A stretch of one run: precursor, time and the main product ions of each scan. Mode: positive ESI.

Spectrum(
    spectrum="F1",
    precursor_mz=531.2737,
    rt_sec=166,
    mz_array=np.array([69.036, 85.036, 91.056, 105.073, 111.045, 115.054, 117.073, 119.085, 133.065, 135.081, 151.077, 173.128, 205.080, 217.126, 235.147, 237.163, 243.101, 247.132, 261.109, 263.126, 277.105, 277.211, 279.130, 307.117, 397.202, 411.177, 529.598, 531.271]),
    intensity_array=np.array([1, 1, 1, 1, 1, 1, 1, 48, 9, 2, 1, 1, 1, 1, 4, 2, 2, 1, 2, 8, 1, 1, 1, 3, 10, 8, 1, 100])
)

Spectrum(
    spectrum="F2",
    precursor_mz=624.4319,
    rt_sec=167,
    mz_array=np.array([57.073, 89.064, 133.089, 165.088, 175.094, 184.080, 219.119, 233.192, 503.788, 559.864, 615.921, 624.429]),
    intensity_array=np.array([2, 1, 4, 3, 3, 2, 2, 2, 5, 7, 10, 100])
)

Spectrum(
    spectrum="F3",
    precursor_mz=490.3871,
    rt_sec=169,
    mz_array=np.array([55.056, 83.087, 100.114, 148.076, 149.028, 279.224, 391.277, 473.304, 473.335, 490.388]),
    intensity_array=np.array([6, 19, 87, 8, 3, 7, 17, 5, 21, 100])
)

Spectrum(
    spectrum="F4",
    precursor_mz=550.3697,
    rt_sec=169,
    mz_array=np.array([57.075, 77.042, 89.062, 119.087, 120.090, 131.075, 133.082, 135.066, 147.086, 235.119, 264.117, 277.212, 398.199, 399.207, 533.260, 533.286, 550.366]),
    intensity_array=np.array([6, 2, 3, 16, 11, 8, 2, 1, 2, 6, 5, 8, 8, 9, 33, 29, 100])
)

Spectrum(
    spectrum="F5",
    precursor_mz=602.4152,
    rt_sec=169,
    mz_array=np.array([57.071, 87.043, 88.111, 89.060, 121.065, 129.069, 131.089, 135.087, 147.083, 149.099, 159.077, 165.098, 203.105, 221.145, 233.195, 235.115, 247.135, 261.224, 275.242, 277.220, 347.239, 391.258, 473.229, 473.255, 537.848, 585.373, 585.429, 593.917]),
    intensity_array=np.array([3, 1, 1, 5, 4, 2, 3, 4, 2, 2, 8, 2, 100, 4, 5, 8, 4, 3, 2, 6, 5, 5, 2, 20, 9, 59, 7, 5])
)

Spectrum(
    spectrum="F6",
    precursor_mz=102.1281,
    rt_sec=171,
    mz_array=np.array([60.048, 60.084, 74.102, 102.129]),
    intensity_array=np.array([36, 23, 1, 100])
)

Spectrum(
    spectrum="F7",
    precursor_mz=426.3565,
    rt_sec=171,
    mz_array=np.array([57.072, 88.113, 100.118, 121.065, 121.078, 165.094, 227.126, 227.150, 297.186, 297.207, 297.218, 339.250, 353.263, 426.358]),
    intensity_array=np.array([2, 3, 2, 11, 4, 11, 66, 2, 1, 18, 4, 23, 6, 100])
)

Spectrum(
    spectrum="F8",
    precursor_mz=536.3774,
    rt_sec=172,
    mz_array=np.array([57.072, 57.081, 89.062, 107.048, 119.050, 121.063, 129.061, 131.069, 133.080, 133.091, 133.102, 147.081, 163.090, 165.089, 177.131, 211.134, 233.189, 233.199, 235.127, 275.236, 277.213, 277.226, 303.239, 389.339, 415.733, 471.806, 527.865, 536.381]),
    intensity_array=np.array([6, 2, 5, 2, 2, 8, 2, 1, 3, 1, 4, 5, 3, 4, 2, 4, 3, 1, 2, 5, 6, 2, 3, 3, 15, 31, 12, 100])
)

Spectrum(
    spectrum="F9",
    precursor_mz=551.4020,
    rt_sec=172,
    mz_array=np.array([57.072, 87.042, 89.060, 113.133, 121.062, 133.063, 133.084, 145.101, 163.109, 165.089, 175.088, 177.112, 193.117, 221.130, 221.141, 233.186, 235.135, 261.215, 277.216, 389.346, 397.240, 430.763, 430.790, 464.811, 486.826, 542.889, 543.390, 551.399]),
    intensity_array=np.array([4, 1, 2, 1, 3, 1, 4, 1, 1, 3, 1, 2, 1, 1, 1, 3, 2, 1, 3, 2, 3, 9, 1, 1, 26, 6, 1, 100])
)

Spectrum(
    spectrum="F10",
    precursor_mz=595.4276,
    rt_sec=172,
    mz_array=np.array([57.073, 87.048, 89.066, 121.063, 133.089, 165.092, 177.111, 221.133, 265.155, 277.213, 474.788, 530.858, 586.897, 586.936, 591.350, 593.528, 595.427]),
    intensity_array=np.array([3, 1, 3, 1, 8, 3, 5, 2, 1, 2, 7, 8, 14, 1, 3, 1, 100])
)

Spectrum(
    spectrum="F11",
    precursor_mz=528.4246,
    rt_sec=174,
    mz_array=np.array([57.075, 89.059, 121.059, 121.071, 133.083, 149.091, 165.094, 209.111, 221.154, 271.145, 277.212, 277.218, 305.241, 315.181, 361.306, 371.245, 399.261, 399.282, 413.288, 427.299, 455.340, 511.400, 528.424]),
    intensity_array=np.array([1, 1, 1, 1, 4, 1, 2, 3, 1, 2, 2, 2, 2, 15, 2, 17, 4, 4, 2, 2, 4, 36, 100])
)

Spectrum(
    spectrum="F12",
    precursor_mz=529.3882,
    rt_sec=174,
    mz_array=np.array([57.073, 87.048, 89.064, 113.134, 121.064, 133.086, 135.082, 147.081, 163.111, 165.092, 175.101, 177.112, 209.119, 221.146, 275.242, 277.216, 289.257, 309.192, 315.194, 389.341, 400.270, 408.752, 428.308, 464.813, 465.313, 512.404, 520.874, 529.390]),
    intensity_array=np.array([5, 1, 3, 1, 2, 4, 1, 1, 2, 1, 1, 1, 2, 1, 1, 2, 1, 1, 5, 1, 1, 8, 2, 19, 1, 4, 9, 100])
)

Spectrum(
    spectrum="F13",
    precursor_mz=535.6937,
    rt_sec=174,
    mz_array=np.array([57.072, 89.057, 89.065, 121.070, 134.090, 147.082, 177.109, 177.123, 233.195, 251.147, 265.165, 277.219, 518.349, 518.363, 518.376, 535.697]),
    intensity_array=np.array([16, 2, 2, 3, 2, 3, 7, 5, 4, 6, 2, 19, 6, 9, 17, 100])
)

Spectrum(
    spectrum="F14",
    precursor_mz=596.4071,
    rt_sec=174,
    mz_array=np.array([57.073, 87.042, 89.062, 121.062, 133.087, 134.088, 147.089, 149.096, 177.110, 219.125, 233.192, 239.147, 239.159, 259.194, 259.211, 261.228, 277.217, 283.164, 303.237, 330.724, 352.736, 353.228, 374.741, 396.772, 399.189, 511.334, 587.891, 596.408]),
    intensity_array=np.array([4, 1, 2, 2, 8, 1, 2, 2, 6, 2, 5, 2, 2, 1, 2, 2, 8, 1, 2, 1, 2, 2, 4, 2, 3, 6, 10, 100])
)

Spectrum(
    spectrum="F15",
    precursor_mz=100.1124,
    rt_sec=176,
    mz_array=np.array([53.044, 55.057, 83.088, 100.115]),
    intensity_array=np.array([7, 100, 87, 83])
)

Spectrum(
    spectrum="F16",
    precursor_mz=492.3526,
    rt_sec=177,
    mz_array=np.array([57.075, 102.128, 133.089, 149.093, 277.216, 371.721, 389.349, 419.227, 427.771, 483.844, 492.351]),
    intensity_array=np.array([3, 5, 9, 1, 3, 4, 1, 1, 6, 13, 100])
)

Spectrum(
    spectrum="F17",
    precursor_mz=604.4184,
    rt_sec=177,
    mz_array=np.array([57.073, 73.033, 74.103, 87.045, 89.062, 121.062, 133.087, 147.077, 165.097, 177.112, 187.108, 221.136, 233.191, 271.152, 277.211, 321.235, 383.280, 387.245, 447.263, 475.233, 482.236, 531.275, 559.366, 559.390, 586.904, 587.312, 595.893, 595.916]),
    intensity_array=np.array([7, 8, 28, 6, 6, 14, 44, 19, 12, 17, 31, 42, 5, 5, 53, 12, 19, 25, 14, 28, 14, 100, 23, 8, 78, 66, 16, 8])
)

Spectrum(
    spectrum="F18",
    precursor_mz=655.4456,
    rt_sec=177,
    mz_array=np.array([57.073, 87.044, 121.080, 133.088, 147.071, 165.081, 165.089, 175.098, 177.122, 189.128, 233.191, 255.158, 279.162, 393.082, 525.183, 526.185, 581.232, 582.223, 582.247, 638.312, 646.944]),
    intensity_array=np.array([4, 2, 2, 5, 1, 2, 1, 4, 2, 2, 3, 1, 4, 4, 9, 1, 14, 5, 35, 100, 8])
)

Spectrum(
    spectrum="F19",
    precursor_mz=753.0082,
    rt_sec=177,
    mz_array=np.array([57.071, 87.043, 89.061, 121.063, 133.083, 149.097, 165.087, 175.094, 177.111, 191.112, 233.189, 234.188, 275.245, 277.216, 278.213, 303.234, 322.247, 441.246, 495.258, 623.362, 691.473, 735.482, 735.527, 736.483]),
    intensity_array=np.array([7, 8, 9, 14, 26, 10, 20, 10, 8, 7, 32, 14, 9, 55, 7, 13, 13, 9, 11, 16, 13, 100, 10, 33])
)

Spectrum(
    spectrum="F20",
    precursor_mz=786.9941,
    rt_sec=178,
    mz_array=np.array([121.062, 184.069, 277.217, 278.224, 784.522, 786.998]),
    intensity_array=np.array([2, 2, 2, 2, 4, 100])
)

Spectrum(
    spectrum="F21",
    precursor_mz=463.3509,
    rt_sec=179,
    mz_array=np.array([57.074, 133.086, 277.218, 446.122, 463.352]),
    intensity_array=np.array([5, 12, 14, 4, 100])
)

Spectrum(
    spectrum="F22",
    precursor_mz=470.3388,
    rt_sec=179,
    mz_array=np.array([57.074, 285.168, 327.211, 397.308, 405.765, 453.345, 453.365, 470.340]),
    intensity_array=np.array([15, 12, 19, 7, 7, 6, 17, 100])
)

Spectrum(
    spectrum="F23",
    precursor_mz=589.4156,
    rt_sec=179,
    mz_array=np.array([57.074, 59.063, 131.070, 175.105, 233.196, 271.151, 277.212, 303.236, 321.202, 580.902, 580.923, 589.413]),
    intensity_array=np.array([4, 100, 2, 4, 3, 6, 10, 5, 7, 12, 2, 48])
)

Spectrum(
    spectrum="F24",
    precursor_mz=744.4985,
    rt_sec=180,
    mz_array=np.array([57.075, 87.045, 89.066, 131.069, 133.084, 135.079, 147.081, 149.098, 165.093, 175.106, 177.100, 177.114, 191.113, 233.186, 234.189, 276.248, 277.205, 277.218, 403.216, 403.238, 603.406, 620.444, 647.427, 679.924, 744.500]),
    intensity_array=np.array([2, 2, 1, 4, 2, 1, 2, 1, 3, 3, 1, 2, 1, 5, 1, 1, 1, 5, 1, 2, 1, 1, 3, 3, 100])
)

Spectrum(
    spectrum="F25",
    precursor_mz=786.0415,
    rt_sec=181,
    mz_array=np.array([88.114, 133.090, 259.210, 277.213, 278.220, 752.495]),
    intensity_array=np.array([100, 38, 13, 27, 27, 90])
)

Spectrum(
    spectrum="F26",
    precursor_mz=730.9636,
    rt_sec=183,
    mz_array=np.array([57.072, 87.046, 89.063, 121.057, 121.069, 133.086, 134.084, 147.079, 149.094, 165.087, 167.101, 175.097, 179.117, 233.188, 234.186, 234.204, 235.203, 277.215, 278.223, 321.237, 495.260, 583.287, 597.298, 713.521, 728.963]),
    intensity_array=np.array([26, 9, 19, 7, 18, 41, 11, 12, 8, 26, 17, 9, 13, 78, 30, 25, 10, 100, 17, 27, 37, 24, 24, 18, 36])
)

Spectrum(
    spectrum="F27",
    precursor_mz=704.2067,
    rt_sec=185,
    mz_array=np.array([233.188, 268.118, 278.216, 336.211, 462.232, 574.354, 574.366, 575.373, 630.451, 686.483, 686.508, 687.477, 687.507]),
    intensity_array=np.array([3, 7, 14, 4, 41, 21, 100, 15, 16, 56, 17, 6, 13])
)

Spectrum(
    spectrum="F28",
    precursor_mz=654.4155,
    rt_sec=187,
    mz_array=np.array([100.117, 119.048, 121.068, 135.081, 147.079, 165.098, 179.102, 191.083, 233.188, 277.211, 311.141, 469.112, 525.178, 581.241, 637.301, 637.351, 654.414]),
    intensity_array=np.array([1, 2, 3, 3, 2, 5, 2, 2, 3, 4, 4, 1, 23, 63, 100, 7, 80])
)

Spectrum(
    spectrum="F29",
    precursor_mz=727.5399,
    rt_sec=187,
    mz_array=np.array([309.211, 323.223, 383.252, 443.268, 471.326, 607.479, 607.498, 649.516, 667.515, 727.535]),
    intensity_array=np.array([20, 7, 3, 16, 1, 1, 3, 1, 100, 10])
)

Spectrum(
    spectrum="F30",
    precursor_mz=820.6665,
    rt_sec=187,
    mz_array=np.array([89.061, 131.070, 133.086, 147.081, 165.092, 175.096, 177.112, 209.117, 221.138, 233.189, 259.206, 261.222, 265.165, 277.217, 289.253, 309.191, 321.243, 353.216, 389.342, 433.368, 579.337, 603.411, 647.434, 691.462, 803.586, 817.986]),
    intensity_array=np.array([4, 2, 16, 2, 3, 3, 13, 3, 5, 3, 7, 4, 4, 13, 3, 4, 5, 3, 23, 4, 10, 3, 5, 87, 100, 6])
)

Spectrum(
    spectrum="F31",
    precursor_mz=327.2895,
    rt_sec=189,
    mz_array=np.array([57.036, 80.976, 85.099, 97.100, 98.984, 174.991, 215.028, 228.087, 233.038, 250.999, 251.006, 271.263, 327.290]),
    intensity_array=np.array([1, 3, 3, 1, 25, 5, 4, 2, 1, 4, 2, 2, 100])
)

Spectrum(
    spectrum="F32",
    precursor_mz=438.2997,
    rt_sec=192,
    mz_array=np.array([113.002, 169.027, 421.272, 421.402]),
    intensity_array=np.array([15, 52, 100, 4])
)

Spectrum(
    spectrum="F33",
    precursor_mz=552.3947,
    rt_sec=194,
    mz_array=np.array([57.069, 87.046, 131.071, 133.088, 147.082, 191.108, 205.127, 273.221, 277.222, 315.171, 321.244, 374.759, 488.354, 511.364, 515.363, 532.406, 543.869, 552.400]),
    intensity_array=np.array([2, 4, 1, 14, 3, 3, 5, 20, 4, 3, 4, 1, 7, 2, 12, 3, 33, 100])
)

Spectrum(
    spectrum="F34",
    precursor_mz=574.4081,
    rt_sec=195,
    mz_array=np.array([57.074, 87.048, 89.061, 121.065, 131.072, 133.085, 165.092, 175.097, 177.123, 187.122, 221.141, 233.191, 269.172, 273.222, 277.221, 293.176, 317.250, 400.297, 427.306, 444.328, 445.236, 467.331, 488.353, 532.388, 559.373, 565.894, 566.385, 574.408]),
    intensity_array=np.array([3, 2, 4, 3, 4, 7, 2, 3, 4, 2, 3, 6, 3, 10, 7, 4, 6, 2, 7, 6, 3, 4, 6, 2, 2, 9, 3, 100])
)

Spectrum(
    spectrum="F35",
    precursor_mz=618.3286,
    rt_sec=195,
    mz_array=np.array([57.073, 89.063, 121.066, 131.070, 147.080, 165.089, 175.098, 177.110, 191.106, 209.117, 211.127, 221.131, 233.190, 235.125, 259.209, 275.239, 277.216, 321.243, 335.225, 345.751, 497.774, 497.795, 553.833, 553.855, 599.385, 616.457, 618.324]),
    intensity_array=np.array([10, 8, 15, 7, 9, 17, 12, 7, 5, 6, 8, 6, 21, 5, 6, 6, 45, 9, 6, 7, 6, 6, 11, 15, 5, 14, 100])
)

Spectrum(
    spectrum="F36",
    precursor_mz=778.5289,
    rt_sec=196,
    mz_array=np.array([89.061, 133.086, 177.112, 277.219, 278.220, 389.342, 390.342, 391.348, 536.314, 537.314, 605.414, 647.437, 648.440, 649.442, 760.563, 761.568, 776.102]),
    intensity_array=np.array([4, 14, 10, 8, 8, 7, 10, 7, 9, 8, 4, 9, 49, 83, 24, 100, 4])
)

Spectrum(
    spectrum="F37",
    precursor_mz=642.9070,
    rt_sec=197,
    mz_array=np.array([57.073, 89.062, 121.065, 131.074, 133.086, 134.092, 165.091, 175.095, 176.096, 178.106, 191.080, 209.121, 233.191, 234.191, 235.188, 277.218, 278.222, 282.185, 321.238, 322.244, 356.232, 451.224, 513.328, 577.869, 595.357, 601.376, 634.430, 640.402]),
    intensity_array=np.array([29, 29, 49, 16, 27, 10, 21, 15, 10, 18, 15, 15, 100, 47, 23, 70, 44, 10, 22, 11, 11, 13, 31, 14, 15, 11, 11, 25])
)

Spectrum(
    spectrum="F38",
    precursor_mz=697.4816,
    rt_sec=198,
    mz_array=np.array([88.114, 89.061, 121.064, 135.078, 277.213, 637.304, 637.368, 688.982, 697.471]),
    intensity_array=np.array([3, 1, 1, 1, 2, 100, 4, 3, 58])
)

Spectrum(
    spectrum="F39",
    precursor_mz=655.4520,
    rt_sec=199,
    mz_array=np.array([121.067, 233.190, 277.212, 353.195, 354.188, 393.082, 394.088, 525.203, 526.183, 582.236, 582.277, 638.311, 655.452]),
    intensity_array=np.array([1, 1, 1, 1, 2, 2, 2, 2, 2, 2, 5, 100, 31])
)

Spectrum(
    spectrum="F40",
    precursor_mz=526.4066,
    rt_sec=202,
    mz_array=np.array([57.072, 119.068, 121.066, 179.072, 285.130, 285.138, 397.263, 526.403]),
    intensity_array=np.array([8, 3, 4, 14, 24, 4, 66, 100])
)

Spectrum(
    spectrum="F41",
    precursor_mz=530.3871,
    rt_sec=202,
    mz_array=np.array([89.057, 119.049, 133.090, 161.099, 163.113, 207.140, 249.103, 273.222, 277.219, 321.239, 427.308, 471.328, 488.344, 488.365, 521.878, 530.383]),
    intensity_array=np.array([5, 5, 8, 18, 2, 6, 5, 15, 5, 5, 18, 12, 6, 14, 21, 100])
)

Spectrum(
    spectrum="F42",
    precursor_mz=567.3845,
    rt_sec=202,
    mz_array=np.array([57.072, 87.048, 135.079, 147.065, 165.089, 177.082, 265.143, 277.211, 502.819, 567.388]),
    intensity_array=np.array([3, 3, 2, 2, 1, 1, 3, 5, 5, 100])
)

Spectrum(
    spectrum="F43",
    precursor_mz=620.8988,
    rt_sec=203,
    mz_array=np.array([57.073, 89.059, 121.064, 131.070, 133.087, 147.080, 165.090, 175.100, 177.113, 209.119, 211.128, 221.135, 233.192, 234.190, 253.135, 259.204, 265.166, 277.218, 279.227, 321.247, 491.279, 491.298, 499.297, 553.248, 559.392, 603.410, 604.428, 611.913]),
    intensity_array=np.array([12, 20, 14, 6, 25, 9, 18, 11, 9, 14, 7, 8, 26, 6, 8, 18, 6, 62, 8, 17, 8, 12, 7, 6, 18, 100, 9, 6])
)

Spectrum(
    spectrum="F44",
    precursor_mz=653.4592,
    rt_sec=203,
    mz_array=np.array([57.074, 88.112, 89.064, 121.060, 133.082, 149.095, 277.214, 581.882, 637.302, 637.332, 653.460]),
    intensity_array=np.array([5, 9, 3, 1, 6, 1, 8, 20, 5, 8, 100])
)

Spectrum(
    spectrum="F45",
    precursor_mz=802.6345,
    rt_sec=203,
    mz_array=np.array([88.114, 132.135, 559.388, 802.635]),
    intensity_array=np.array([8, 10, 2, 100])
)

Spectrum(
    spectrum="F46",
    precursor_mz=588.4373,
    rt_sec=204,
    mz_array=np.array([57.072, 119.088, 121.063, 133.084, 177.125, 222.811, 222.922, 227.200, 233.187, 249.126, 249.843, 275.243, 277.217, 458.312, 459.320, 515.355, 571.426, 571.454]),
    intensity_array=np.array([17, 15, 47, 23, 18, 20, 13, 34, 48, 7, 14, 29, 41, 10, 100, 10, 80, 21])
)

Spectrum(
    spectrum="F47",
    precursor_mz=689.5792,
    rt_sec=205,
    mz_array=np.array([89.060, 121.065, 133.086, 134.089, 147.080, 165.090, 166.094, 177.112, 178.116, 209.116, 221.138, 233.189, 234.193, 277.216, 278.220, 321.242, 322.246, 389.340, 390.344, 403.231, 447.259, 448.262, 516.360, 559.384, 560.387, 671.508, 672.512, 687.342]),
    intensity_array=np.array([4, 3, 13, 3, 2, 6, 2, 10, 3, 4, 3, 3, 2, 11, 10, 3, 4, 4, 8, 2, 15, 24, 3, 32, 100, 3, 74, 3])
)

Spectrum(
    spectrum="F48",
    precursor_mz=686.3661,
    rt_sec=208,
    mz_array=np.array([59.059, 515.353, 559.404]),
    intensity_array=np.array([10, 100, 15])
)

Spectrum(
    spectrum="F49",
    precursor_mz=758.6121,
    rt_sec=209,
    mz_array=np.array([88.112, 132.141, 133.091, 173.096, 175.093, 184.069, 758.614]),
    intensity_array=np.array([5, 7, 1, 1, 1, 3, 100])
)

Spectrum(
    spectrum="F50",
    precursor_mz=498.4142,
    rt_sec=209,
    mz_array=np.array([69.071, 77.038, 89.063, 121.067, 133.087, 135.082, 165.088, 165.095, 177.105, 183.103, 209.130, 263.196, 271.156, 369.259, 369.288, 372.975, 383.277, 425.326, 481.392, 498.419]),
    intensity_array=np.array([2, 2, 10, 9, 4, 3, 6, 8, 2, 2, 1, 4, 79, 65, 7, 12, 47, 13, 25, 100])
)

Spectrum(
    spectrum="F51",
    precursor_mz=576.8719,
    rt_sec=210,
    mz_array=np.array([57.074, 89.064, 121.067, 133.085, 147.080, 149.099, 163.105, 165.094, 177.113, 177.128, 179.104, 191.108, 209.120, 221.133, 233.189, 265.162, 277.218, 315.188, 321.239, 447.260, 559.384, 560.392, 576.875]),
    intensity_array=np.array([8, 3, 6, 13, 7, 4, 5, 7, 4, 3, 3, 6, 6, 4, 24, 3, 24, 4, 3, 19, 100, 4, 49])
)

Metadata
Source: Rattus norvegicus
Sample: strain: low capacity runner (LCR); treatment: rest (no exercise); material: isolated skeletal muscle mitochondria (gastrocnemius); method: positive mode
Data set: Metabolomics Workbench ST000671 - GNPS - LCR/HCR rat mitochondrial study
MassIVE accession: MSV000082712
